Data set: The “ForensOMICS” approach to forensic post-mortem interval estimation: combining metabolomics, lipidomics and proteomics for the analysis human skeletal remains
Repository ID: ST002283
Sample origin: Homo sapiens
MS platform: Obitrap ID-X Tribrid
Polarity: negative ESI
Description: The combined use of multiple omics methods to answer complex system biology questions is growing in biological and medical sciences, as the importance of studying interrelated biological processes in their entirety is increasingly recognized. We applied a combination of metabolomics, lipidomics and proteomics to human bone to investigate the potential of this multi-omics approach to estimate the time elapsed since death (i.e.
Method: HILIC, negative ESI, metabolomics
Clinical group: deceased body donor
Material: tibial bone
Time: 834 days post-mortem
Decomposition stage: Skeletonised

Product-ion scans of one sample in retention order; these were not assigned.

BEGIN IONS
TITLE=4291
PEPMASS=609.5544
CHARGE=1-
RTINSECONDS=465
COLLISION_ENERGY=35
563.5059 999
502.4691 525
281.2473 517
514.5934 508
381.0877 478
389.9306 463
249.2961 457
229.7752 454
257.2523 452
253.8893 437
153.8139 437
350.0955 424
197.9357 411
299.0717 394
END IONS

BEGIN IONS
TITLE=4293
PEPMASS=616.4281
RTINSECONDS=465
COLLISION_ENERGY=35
480.2948 999
570.3442 679
78.9182 371
375.2369 135
462.2845 103
554.3113 47
552.3326 42
373.8929 27
298.7637 24
90.0719 24
168.8711 24
239.8613 23
84.9345 22
END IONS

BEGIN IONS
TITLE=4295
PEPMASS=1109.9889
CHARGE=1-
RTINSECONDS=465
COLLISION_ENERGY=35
572.4781 999
488.7216 128
888.8898 126
987.2366 124
476.4408 114
483.4992 113
609.8530 111
553.4351 106
132.8711 98
142.1495 80
123.0758 72
104.0147 57
END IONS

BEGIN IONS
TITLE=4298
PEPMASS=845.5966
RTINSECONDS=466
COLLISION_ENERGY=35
112.9849 999
717.5862 767
437.4151 597
825.8577 572
669.4912 567
597.3374 508
309.0125 495
158.9741 423
104.8883 254
END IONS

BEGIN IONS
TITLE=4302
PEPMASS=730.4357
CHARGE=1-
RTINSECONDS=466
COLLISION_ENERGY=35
685.4383 999
595.3875 686
463.2898 640
553.3401 612
462.2874 486
552.3378 228
100.9333 66
352.9277 62
710.6735 61
459.1575 61
375.2398 60
683.7998 55
241.7787 51
267.2528 48
END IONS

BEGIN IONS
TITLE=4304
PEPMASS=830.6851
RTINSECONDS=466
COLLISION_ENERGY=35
293.1740 999
221.1530 990
236.1039 802
770.5694 741
281.2454 507
447.7069 340
684.1126 315
203.0278 304
226.8337 267
123.1283 262
129.1631 178
END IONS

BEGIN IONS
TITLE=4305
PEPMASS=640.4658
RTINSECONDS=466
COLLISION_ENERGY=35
102.9562 999
594.5431 582
174.9555 421
349.9350 354
511.0913 326
125.9517 317
152.1642 288
378.9113 287
134.1555 272
END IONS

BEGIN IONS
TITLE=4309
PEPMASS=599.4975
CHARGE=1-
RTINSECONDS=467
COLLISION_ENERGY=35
463.2712 999
553.3205 536
288.6979 210
214.0782 202
325.3284 188
148.9477 188
514.4557 183
228.8019 181
344.0722 180
END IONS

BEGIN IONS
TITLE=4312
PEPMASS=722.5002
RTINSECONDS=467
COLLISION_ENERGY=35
158.9756 999
100.9336 736
115.9208 528
637.0904 208
581.1940 191
111.1374 183
100.9302 182
499.6109 180
142.9892 173
302.2228 172
END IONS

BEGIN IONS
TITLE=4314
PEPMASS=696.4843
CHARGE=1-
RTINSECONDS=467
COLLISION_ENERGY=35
158.9745 999
100.9329 767
115.9199 568
99.9249 17
665.9866 12
133.0975 12
230.1573 11
END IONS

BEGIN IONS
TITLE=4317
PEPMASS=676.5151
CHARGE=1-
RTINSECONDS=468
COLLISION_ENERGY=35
139.0062 999
112.9849 672
431.8354 137
295.6816 135
587.4385 133
489.7870 131
163.1418 131
275.3417 130
96.9596 127
112.9281 121
101.1392 120
204.2085 114
136.8811 108
98.0953 93
END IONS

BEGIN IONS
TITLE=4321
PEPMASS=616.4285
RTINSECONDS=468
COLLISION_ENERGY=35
480.2948 999
570.3444 616
78.9182 164
375.2374 129
462.2836 74
554.3132 57
393.9012 33
436.1975 30
133.9323 29
440.2073 29
120.0234 28
END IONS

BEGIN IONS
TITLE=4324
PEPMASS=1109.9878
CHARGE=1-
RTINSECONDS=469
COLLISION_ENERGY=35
839.7097 999
420.7678 835
888.0668 817
418.4586 807
296.9782 799
223.8275 780
205.8391 752
328.6875 725
334.0143 722
182.1178 705
180.2174 680
272.7809 656
115.8560 533
104.8843 420
END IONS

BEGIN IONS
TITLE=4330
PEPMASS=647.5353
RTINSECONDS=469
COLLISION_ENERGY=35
562.5202 999
252.0298 723
142.9663 712
571.4589 692
END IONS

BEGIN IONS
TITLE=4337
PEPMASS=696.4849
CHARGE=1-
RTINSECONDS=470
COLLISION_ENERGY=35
281.2492 999
631.4914 791
112.9855 535
477.0913 300
254.1705 262
684.6326 260
296.7576 249
316.2928 241
123.1163 241
145.0447 240
93.9846 238
209.8059 232
99.1389 231
96.0182 221
END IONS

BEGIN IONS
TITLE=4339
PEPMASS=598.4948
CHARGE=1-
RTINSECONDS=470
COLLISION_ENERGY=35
463.2717 999
553.3205 379
472.8343 235
379.2789 231
396.9040 228
303.7822 218
296.1902 218
307.1786 213
162.9687 203
END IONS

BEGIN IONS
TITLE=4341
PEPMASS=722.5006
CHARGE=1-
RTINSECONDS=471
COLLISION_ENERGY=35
158.9757 999
100.9337 950
115.9208 542
255.2331 112
537.4890 105
574.0861 61
286.2692 61
470.3368 55
84.0761 54
183.8424 54
330.0379 53
END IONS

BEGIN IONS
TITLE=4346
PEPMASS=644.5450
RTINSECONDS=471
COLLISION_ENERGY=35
598.5400 999
598.3730 838
508.3253 614
304.9125 464
80.9165 327
466.2715 273
502.8148 233
412.2785 219
490.4682 209
331.2262 208
414.9196 205
95.9799 203
131.1688 203
160.9260 203
296.0269 202
269.0610 193
264.9574 181
END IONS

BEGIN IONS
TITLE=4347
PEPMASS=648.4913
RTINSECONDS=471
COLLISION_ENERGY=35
602.4881 999
480.2939 372
612.3906 310
147.9378 154
342.7152 147
END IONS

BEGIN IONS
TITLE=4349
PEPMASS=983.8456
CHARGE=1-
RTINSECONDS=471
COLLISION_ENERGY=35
255.2315 999
537.4865 959
299.2565 193
857.1763 155
281.2477 151
170.0171 106
118.9770 88
END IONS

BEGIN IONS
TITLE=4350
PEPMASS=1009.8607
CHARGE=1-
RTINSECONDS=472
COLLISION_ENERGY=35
281.2469 999
563.5014 979
299.2581 196
328.3158 125
187.8532 110
328.8543 105
644.0929 99
426.1423 98
240.7570 97
187.2422 91
203.1125 78
END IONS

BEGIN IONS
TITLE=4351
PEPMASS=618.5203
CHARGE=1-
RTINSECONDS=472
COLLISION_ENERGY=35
482.2961 999
572.3453 966
618.5174 573
582.5439 553
480.2948 473
123.0933 344
123.0884 304
616.3583 284
559.4113 281
143.9508 261
END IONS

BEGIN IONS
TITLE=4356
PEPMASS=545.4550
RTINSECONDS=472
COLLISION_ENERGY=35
545.4551 999
499.3094 271
487.4129 200
481.2966 176
299.9922 58
455.4761 55
236.0076 51
266.0555 50
214.9096 48
92.0616 46
END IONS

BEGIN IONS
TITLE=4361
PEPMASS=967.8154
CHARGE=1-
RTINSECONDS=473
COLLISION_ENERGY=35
281.2468 999
563.5018 875
896.3011 290
645.9600 249
174.0428 229
330.0699 216
244.1828 211
538.0684 207
105.1081 173
119.0396 145
END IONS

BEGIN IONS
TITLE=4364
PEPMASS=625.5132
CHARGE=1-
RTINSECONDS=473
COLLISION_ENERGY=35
315.0608 999
293.1750 835
221.1534 653
447.1573 503
579.2509 489
447.3959 419
84.9458 413
152.0522 411
551.1830 358
331.8519 345
158.9749 339
101.1317 332
208.2114 314
621.9089 314
113.8584 313
104.0001 299
END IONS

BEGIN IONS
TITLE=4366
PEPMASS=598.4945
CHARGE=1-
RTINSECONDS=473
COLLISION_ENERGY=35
554.3661 999
508.3248 965
554.3231 666
260.9762 520
400.2000 501
464.2742 482
85.9244 471
236.0225 430
102.1346 428
END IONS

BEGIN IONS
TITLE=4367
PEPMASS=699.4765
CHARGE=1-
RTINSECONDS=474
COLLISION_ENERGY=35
281.2488 999
631.4939 936
112.9857 367
563.5059 219
299.2579 134
632.8816 125
362.2666 123
152.0481 116
491.6776 114
256.1875 111
531.8509 111
230.0540 97
END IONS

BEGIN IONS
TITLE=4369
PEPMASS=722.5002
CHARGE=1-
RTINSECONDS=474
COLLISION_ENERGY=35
158.9757 999
100.9337 845
115.9207 714
255.2328 202
697.9158 150
468.7089 140
203.0441 135
83.8699 134
247.8586 133
532.2459 133
117.8615 126
244.7200 118
END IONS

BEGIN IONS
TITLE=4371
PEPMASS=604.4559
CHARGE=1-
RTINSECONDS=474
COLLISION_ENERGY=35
356.2788 999
466.9048 27
229.8891 24
152.9887 21
349.1791 20
END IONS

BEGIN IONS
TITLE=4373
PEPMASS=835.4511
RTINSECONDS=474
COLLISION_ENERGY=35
699.5579 999
789.6088 392
281.2471 145
565.9902 141
666.4772 134
272.2541 134
806.9128 132
112.9848 111
114.9713 72
98.8787 61
END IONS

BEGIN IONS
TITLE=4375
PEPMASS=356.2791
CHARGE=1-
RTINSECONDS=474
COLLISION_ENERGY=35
356.2789 999
85.0083 90
152.0027 86
141.9241 77
126.0341 74
END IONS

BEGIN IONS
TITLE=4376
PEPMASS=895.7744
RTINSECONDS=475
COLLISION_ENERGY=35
563.5013 999
281.2465 695
893.7666 200
205.1519 186
305.3190 180
414.7733 160
138.1698 158
243.2081 155
341.3427 153
129.1603 137
128.0522 128
123.1659 125
116.9089 109
END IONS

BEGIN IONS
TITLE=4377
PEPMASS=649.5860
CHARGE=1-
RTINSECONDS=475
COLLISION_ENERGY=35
603.4905 999
491.4815 500
327.8312 451
584.7203 449
111.9576 403
123.1280 398
359.9493 390
116.9158 374
103.0929 348
128.8346 339
END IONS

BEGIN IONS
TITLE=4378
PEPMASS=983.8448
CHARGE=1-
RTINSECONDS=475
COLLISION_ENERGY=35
537.4875 999
255.2315 765
394.1145 362
376.7830 335
232.8331 286
455.7290 285
223.0182 263
194.9261 240
144.1782 216
134.9572 194
121.0448 192
115.9484 167
END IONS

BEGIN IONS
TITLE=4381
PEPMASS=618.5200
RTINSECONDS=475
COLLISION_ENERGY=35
482.2977 999
481.3004 913
572.3466 781
266.7963 627
228.9291 592
131.9951 579
158.1138 579
476.5374 544
END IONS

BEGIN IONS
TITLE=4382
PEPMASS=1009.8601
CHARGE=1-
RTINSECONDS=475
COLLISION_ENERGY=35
320.1136 999
597.2441 891
596.2505 861
223.8951 770
140.0914 709
127.0113 556
110.0480 502
111.9791 494
END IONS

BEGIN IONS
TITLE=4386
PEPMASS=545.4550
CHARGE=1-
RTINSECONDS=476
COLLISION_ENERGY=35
545.4556 999
487.4136 245
499.3089 125
481.2987 90
433.6646 59
526.3541 51
396.3245 46
416.3408 45
END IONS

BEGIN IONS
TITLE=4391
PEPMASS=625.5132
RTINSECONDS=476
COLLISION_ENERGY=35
591.5009 999
293.1746 946
123.0976 945
447.1590 933
412.1918 924
173.0635 900
614.4805 884
315.0612 852
417.8721 842
581.7308 814
84.8936 780
271.3364 734
END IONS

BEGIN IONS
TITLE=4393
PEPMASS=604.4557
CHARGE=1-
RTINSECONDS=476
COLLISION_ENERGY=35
357.2824 999
356.2790 732
100.9329 251
158.9745 153
115.9200 128
357.3052 84
305.9449 54
164.9166 51
574.7893 51
115.8714 50
112.9646 47
112.9851 46
75.0106 46
373.8886 46
466.4820 45
452.8958 44
END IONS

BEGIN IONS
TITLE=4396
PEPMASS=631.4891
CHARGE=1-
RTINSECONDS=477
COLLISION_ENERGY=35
281.2470 999
631.4893 972
396.0135 325
143.1242 323
458.4114 315
383.0208 309
361.8938 283
147.0155 274
522.2484 265
END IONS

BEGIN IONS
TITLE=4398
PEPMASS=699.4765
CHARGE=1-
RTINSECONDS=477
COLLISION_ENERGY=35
281.2491 999
631.4931 653
112.9855 330
207.1780 312
188.9743 290
217.9666 286
281.3028 286
173.9886 279
END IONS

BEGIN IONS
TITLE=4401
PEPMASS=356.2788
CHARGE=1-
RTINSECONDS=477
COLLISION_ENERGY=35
356.2787 999
279.9720 95
275.9063 92
257.1813 89
177.9222 88
67.0182 88
END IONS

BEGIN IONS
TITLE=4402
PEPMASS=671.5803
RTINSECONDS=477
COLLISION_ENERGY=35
601.7287 999
111.8871 994
548.1664 881
231.2054 843
335.1015 800
END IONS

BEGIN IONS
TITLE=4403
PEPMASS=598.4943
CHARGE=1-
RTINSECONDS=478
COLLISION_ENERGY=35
405.0988 999
174.9557 934
188.1310 914
565.4189 882
334.2801 847
554.8013 846
252.9595 846
219.1134 799
98.9437 791
281.0972 787
END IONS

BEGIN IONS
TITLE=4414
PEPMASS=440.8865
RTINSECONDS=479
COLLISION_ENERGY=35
174.9551 999
304.9122 983
146.9603 408
127.0373 115
170.9545 115
195.1926 115
146.1085 108
72.0577 107
END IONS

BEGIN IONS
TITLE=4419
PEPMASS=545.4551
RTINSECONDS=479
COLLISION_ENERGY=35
545.4555 999
499.3084 629
481.2983 505
487.4123 192
391.0485 190
113.9070 182
498.2875 175
524.2781 174
499.9184 171
156.9456 164
END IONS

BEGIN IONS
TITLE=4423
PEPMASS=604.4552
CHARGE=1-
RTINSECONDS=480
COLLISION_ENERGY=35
356.2789 999
306.9802 44
209.0011 39
249.7710 38
75.9990 38
406.1791 37
END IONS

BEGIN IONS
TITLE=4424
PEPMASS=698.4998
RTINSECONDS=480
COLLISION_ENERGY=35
158.9756 999
100.9336 966
115.9208 550
613.1545 248
335.1420 231
462.8320 228
582.7173 224
561.4169 221
311.3323 204
516.7883 196
END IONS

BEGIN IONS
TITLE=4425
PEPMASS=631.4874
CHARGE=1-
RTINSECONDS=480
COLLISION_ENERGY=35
281.2474 999
631.4892 977
142.0565 381
563.5012 376
162.1424 357
135.8775 350
454.4890 320
109.9479 318
172.1973 304
333.1246 297
79.0417 284
367.8728 279
END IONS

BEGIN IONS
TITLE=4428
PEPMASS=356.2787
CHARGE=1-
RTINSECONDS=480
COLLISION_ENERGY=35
356.2811 999
212.2570 464
109.8679 455
311.9244 452
326.1234 440
240.8437 437
127.1105 433
END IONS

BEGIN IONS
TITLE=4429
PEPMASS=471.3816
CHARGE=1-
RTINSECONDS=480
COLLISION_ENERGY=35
471.3823 999
139.0060 160
93.9430 68
327.9949 63
96.9593 62
104.1082 61
272.1254 54
159.9192 52
END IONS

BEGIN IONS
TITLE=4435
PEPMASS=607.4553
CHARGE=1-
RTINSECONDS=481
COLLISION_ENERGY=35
562.5179 999
585.8980 217
306.2773 216
562.2285 206
418.2495 201
447.0607 190
159.1597 182
127.8590 173
END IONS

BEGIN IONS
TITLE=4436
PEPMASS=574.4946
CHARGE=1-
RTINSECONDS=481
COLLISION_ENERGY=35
514.7874 999
165.1035 991
348.7206 956
387.3712 954
81.9649 919
90.9583 911
133.8789 904
236.0424 896
END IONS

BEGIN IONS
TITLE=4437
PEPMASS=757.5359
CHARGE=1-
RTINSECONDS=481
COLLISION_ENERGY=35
388.1699 999
254.8306 966
483.3601 940
711.4506 936
551.2742 934
431.1838 892
238.1448 836
211.8396 830
241.1465 771
159.9208 722
127.0673 674
158.9740 666
147.1620 649
93.9554 520
END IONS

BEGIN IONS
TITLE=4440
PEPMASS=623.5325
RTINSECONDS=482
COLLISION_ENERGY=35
531.4407 999
538.5179 380
317.6784 361
102.1100 360
94.0335 360
153.8210 347
157.8022 342
485.7153 336
END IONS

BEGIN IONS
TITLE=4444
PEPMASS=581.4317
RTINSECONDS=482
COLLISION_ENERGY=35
172.1104 999
456.9191 779
155.9562 763
157.1447 719
END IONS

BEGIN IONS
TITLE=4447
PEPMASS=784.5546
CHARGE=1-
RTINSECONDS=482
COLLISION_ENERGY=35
764.4052 999
358.7340 951
130.9317 799
87.0147 418
END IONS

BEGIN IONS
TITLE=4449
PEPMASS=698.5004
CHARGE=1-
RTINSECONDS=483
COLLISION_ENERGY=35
158.9756 999
100.9336 697
115.9207 643
429.3617 55
447.0751 48
354.3956 47
465.1936 43
370.0714 42
101.0441 42
END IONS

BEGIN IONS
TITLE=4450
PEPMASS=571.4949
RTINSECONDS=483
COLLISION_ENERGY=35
525.3280 999
393.2310 799
211.8241 641
378.4294 615
178.9969 608
161.1880 602
END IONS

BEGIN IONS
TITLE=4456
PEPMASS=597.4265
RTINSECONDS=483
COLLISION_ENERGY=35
590.0236 999
282.0302 923
348.7594 877
525.1713 867
381.9185 857
349.8091 846
104.8812 839
214.9663 794
END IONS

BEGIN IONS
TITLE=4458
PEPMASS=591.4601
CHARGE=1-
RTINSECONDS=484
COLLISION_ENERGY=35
591.4636 999
500.0212 773
158.8050 757
79.9569 748
420.9698 736
102.9702 716
294.1783 712
336.9839 691
148.8949 688
END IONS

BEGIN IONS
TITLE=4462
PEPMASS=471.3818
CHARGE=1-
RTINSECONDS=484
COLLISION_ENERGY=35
471.3816 999
139.0063 340
455.1973 138
447.0692 138
452.7838 138
467.7676 138
248.2344 133
78.9641 126
END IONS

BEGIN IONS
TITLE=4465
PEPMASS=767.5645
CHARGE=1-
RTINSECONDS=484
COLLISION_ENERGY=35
425.7416 999
442.4510 970
192.0789 948
254.7167 920
262.0950 913
173.9866 868
151.9872 808
183.0155 805
194.2196 781
151.0909 771
140.9732 682
114.9047 660
END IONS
